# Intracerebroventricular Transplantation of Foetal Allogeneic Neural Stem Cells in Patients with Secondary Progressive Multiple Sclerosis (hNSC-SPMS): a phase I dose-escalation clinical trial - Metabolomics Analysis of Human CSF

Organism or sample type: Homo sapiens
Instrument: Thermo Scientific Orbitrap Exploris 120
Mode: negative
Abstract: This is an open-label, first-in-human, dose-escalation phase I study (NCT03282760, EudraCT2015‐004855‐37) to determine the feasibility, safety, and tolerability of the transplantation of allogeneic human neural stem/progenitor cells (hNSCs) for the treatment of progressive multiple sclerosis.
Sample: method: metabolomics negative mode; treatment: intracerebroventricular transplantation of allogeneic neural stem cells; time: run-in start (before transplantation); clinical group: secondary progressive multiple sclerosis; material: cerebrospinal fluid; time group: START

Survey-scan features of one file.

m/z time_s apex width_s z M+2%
670.1205 124 7.1e4 5 - -
403.3065 124 6.8e4 5 - -
838.5604 124 6.8e5 9 - -
401.3021 124 5.8e5 1 - -
387.2865 124 4.9e5 1 - -
177.0557 124 2.8e5 2 - -
748.5691 124 2.7e5 12 - -
813.5487 124 2.1e5 8 - -
853.5794 124 1.9e5 10 - -
851.5638 124 1.6e5 9 - -
846.6174 124 1.5e5 9 1 -
878.5917 124 1.1e5 9 - -
820.5999 124 1.1e5 10 - -
714.5079 124 1.0e5 12 - -
89.9411 124 9.3e4 6 - -
622.3360 124 6.3e4 2 - -
275.1140 124 6.7e5 1 - -
215.1653 124 6.6e5 1 - -
489.2777 124 4.5e5 2 - -
866.5918 124 2.7e5 10 1 -
329.2334 124 1.8e5 1 - -
892.6071 124 9.9e4 10 - -
820.5628 124 9.5e4 2 1 -
835.5321 124 7.4e4 8 - -
135.0425 124 7.4e4 14 - -
191.1077 124 6.6e4 2 - -
810.5291 125 1.2e6 14 - -
817.5795 125 8.5e5 20 - -
301.0600 125 6.1e5 1 - -
229.1809 125 5.5e5 1 - -
305.0670 125 5.0e5 1 - -
237.0441 125 4.7e5 1 - -
189.0921 125 4.3e5 2 - -
343.0526 125 3.8e5 1 - -
468.2900 125 2.9e5 8 - -
864.5761 125 2.5e5 8 1 -
215.0514 125 1.6e5 1 - -
136.8632 125 1.3e5 2 - -
760.5133 125 1.1e5 9 - -
412.1710 125 1.1e5 7 - -
